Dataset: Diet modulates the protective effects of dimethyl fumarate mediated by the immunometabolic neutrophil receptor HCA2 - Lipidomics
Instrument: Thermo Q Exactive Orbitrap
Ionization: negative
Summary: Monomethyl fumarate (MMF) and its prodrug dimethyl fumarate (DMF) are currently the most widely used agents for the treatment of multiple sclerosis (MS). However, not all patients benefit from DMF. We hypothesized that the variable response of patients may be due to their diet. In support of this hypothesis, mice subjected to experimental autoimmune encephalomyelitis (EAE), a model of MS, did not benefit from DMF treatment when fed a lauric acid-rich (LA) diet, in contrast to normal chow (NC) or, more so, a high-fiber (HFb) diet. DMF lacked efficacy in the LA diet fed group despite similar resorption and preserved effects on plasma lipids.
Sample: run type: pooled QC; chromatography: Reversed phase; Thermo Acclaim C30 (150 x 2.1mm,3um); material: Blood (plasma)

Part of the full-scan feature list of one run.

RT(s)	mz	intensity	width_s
1337	633.1149	8.3e4	314
1337	840.7946	7.5e4	27
1337	945.8283	7.4e4	47
1337	1122.7701	7.1e4	387
1337	834.8508	6.8e4	32
1337	908.7822	6.3e4	28
1337	973.0539	5.5e4	326
1337	1013.8167	5.2e4	259
1337	823.8699	5.1e4	146
1337	891.8590	4.8e4	36
1339	986.7962	1.4e5	259
1339	932.8253	1.2e5	281
1339	1054.7832	1.1e5	272
1339	852.8191	8.0e4	54
1339	988.7926	5.5e4	277
1339	902.8400	5.2e4	46
1339	866.8364	4.9e4	139
1339	730.8593	4.6e4	258
1339	783.8361	4.1e4	118
1339	1002.8115	3.6e4	299
1339	970.8278	3.6e4	28
1353	844.5875	4.7e4	16
1353	872.6187	4.7e4	9
1353	722.4327	3.6e4	13
1373	648.3672	8.9e4	12
1373	677.4018	6.9e4	12
1373	666.3698	6.8e4	17
1373	694.4012	5.4e4	14
1373	706.4284	4.3e4	12
1373	733.4652	3.9e4	14
1373	761.4958	3.5e4	15
1373	1323.1178	3.5e4	121
1384	1390.2106	4.1e4	47
1388	1268.0583	3.8e4	36
1388	900.6502	3.7e4	12
1388	1417.2395	3.5e4	43
1391	840.8740	3.9e4	82
1407	760.8627	3.6e4	177
1416	1037.8276	3.6e4	266
1423	851.0940	3.4e4	162
1430	1408.2158	3.4e4	82
1431	1267.0547	3.6e4	260
1434	1565.9642	3.3e5	6
1434	1465.9715	2.9e5	6
1434	1666.9613	1.2e5	6
1434	694.4002	6.4e4	10
1434	1366.9796	6.3e4	12
1434	1154.9302	5.2e4	142
1434	1183.9645	5.0e4	66
1434	1210.9933	4.7e4	107
1434	1278.0851	4.3e4	23
1434	1100.7998	3.9e4	40
1434	659.3985	3.8e4	9
1434	420.8416	3.5e4	13
1434	762.4903	3.4e4	14
1436	1126.8969	5.4e4	198
1436	1137.9293	4.9e4	93
1436	1239.0232	4.5e4	129
1436	1305.1138	3.7e4	137
1436	1165.9613	3.7e4	215
1437	755.8807	4.3e4	430
1444	769.0902	6.7e4	408
1444	1277.0830	4.2e4	118
1453	767.8690	3.4e4	23
1456	1190.7567	5.7e4	136
1456	1164.9586	5.2e4	233
1458	1182.9614	4.7e4	234
1460	1258.7443	5.8e4	118
1460	1192.9894	5.5e4	145
1462	1136.7873	6.3e4	317
1462	1221.0189	5.1e4	89
1463	799.8712	4.7e4	165
1464	787.8489	4.8e4	56
1467	719.8609	4.3e4	50
1467	851.8239	3.5e4	183
1470	690.8820	4.4e4	63
1473	1003.8340	3.5e4	72
1474	894.8449	4.2e4	136
1477	962.8333	4.3e4	173
1481	929.8449	6.3e4	316
1483	1240.0258	4.0e4	34
1488	765.8764	5.3e4	60
1488	935.8457	3.5e4	97
1494	758.8694	6.6e4	166
1497	726.8781	5.3e4	395
1497	1056.7800	4.9e4	262
1500	998.8221	5.3e4	95
1500	685.8664	3.9e4	83
1503	1193.9919	4.4e4	229
1510	1204.7749	5.0e4	263
1511	731.8836	4.5e4	136
1511	901.8522	3.8e4	120
1511	772.8848	3.5e4	95
1513	833.8645	4.5e4	94
1513	969.8404	3.7e4	49
1514	1070.7960	3.5e4	90
1514	964.8265	3.4e4	152
1517	1030.8218	3.8e4	165
1521	1011.8456	4.1e4	285
1524	1249.0497	4.4e4	249
1524	1027.8335	3.5e4	178
1526	1565.9638	3.0e5	7
1526	1665.9582	2.7e5	7
1526	1465.9711	2.7e5	7
1526	1365.9765	1.9e5	8
1526	1865.9418	1.2e5	8
1526	1766.9534	7.9e4	8
1526	1965.9394	6.4e4	7
1526	724.4296	3.8e4	32
1529	1212.9942	3.7e4	186
1533	1105.8140	3.5e4	28
1536	867.8577	4.2e4	113
1537	1250.0527	4.8e4	137
1542	1272.7620	4.0e4	316
1543	1340.7493	4.1e4	195
1547	1136.9263	5.4e4	181
1551	1066.8084	3.6e4	261
1554	826.8570	4.8e4	12
1561	1081.8036	4.4e4	272
1567	1032.8129	3.9e4	53
1596	1666.9606	7.6e4	5
1596	1466.9746	3.7e4	25
1596	1965.9354	3.5e4	26
1612	1108.8954	4.2e4	71
1670	1065.8153	4.2e4	163
1673	1138.7834	3.5e4	88
1677	1326.7319	3.9e4	14
1688	566.9009	5.0e4	23
1698	969.8393	3.5e4	45
1699	1037.8264	3.6e4	27
1702	1070.7955	3.4e4	96
1736	702.8771	5.2e4	10
1780	1066.8080	3.6e4	103
1788	867.8576	4.3e4	25
1798	1027.8318	3.4e4	43
1799	1079.8283	3.7e4	121
1808	696.3974	4.6e4	125
1808	640.3344	4.1e4	175
1817	1014.8253	3.5e4	292
1829	1486.7514	3.7e4	311
1844	1149.7891	3.9e4	48
1844	1165.9899	3.4e4	60
1849	817.5573	3.8e4	32
1864	434.8571	8.0e4	472
1864	687.7606	4.0e4	211
1865	1565.9636	2.1e5	5
1865	1665.9590	1.9e5	5
1865	1465.9690	1.8e5	5
1865	1865.9445	8.5e4	7
1865	1766.9582	5.2e4	11
1868	789.5260	4.0e4	201
1872	668.3658	5.7e4	543
1893	1133.7991	4.1e4	43
1906	1046.7477	4.1e4	129
1912	1472.7352	3.9e4	104
1913	762.4900	4.1e4	169
1932	1340.7480	3.4e4	88
1940	1565.9644	1.7e5	5
1940	1465.9696	1.7e5	5
1940	1665.9578	1.6e5	5
1940	1765.9508	1.1e5	5
1940	929.8389	3.4e4	12
1951	1022.7984	3.7e4	31
1956	638.3372	5.8e4	226
1956	734.4586	5.3e4	489
1957	788.5227	8.6e4	259
1957	678.3949	8.6e4	399
1957	816.5542	5.8e4	320
1957	790.5212	3.8e4	23
1957	701.4815	3.5e4	44
1975	634.8890	5.9e4	14
1986	1326.7315	3.4e4	46
1989	589.8799	3.7e4	435
1992	1201.7842	3.9e4	127
1995	978.7601	4.3e4	272
1995	756.5413	4.2e4	447
1996	690.4495	5.1e4	569
1996	844.5853	4.6e4	184
1996	725.8535	4.2e4	290
1996	1865.9430	3.5e4	30
1997	700.4426	5.1e4	165
1997	728.4735	4.5e4	12
1999	648.3661	1.5e5	464
1999	714.4578	1.5e5	568
1999	658.3949	1.2e5	521
1999	770.5204	9.1e4	465
1999	438.0988	8.5e4	488
1999	706.4268	6.7e4	410
1999	761.4944	5.3e4	340
1999	728.5100	5.1e4	111
1999	718.4809	4.5e4	237
1999	672.4468	3.9e4	230
1999	793.8378	3.9e4	30
1999	572.8523	3.9e4	21
1999	569.8549	3.5e4	232
1999	882.6460	3.5e4	81
1999	690.4137	3.4e4	513
2000	686.4262	2.0e5	472
2000	742.4893	1.2e5	515
2000	705.4318	8.6e4	208
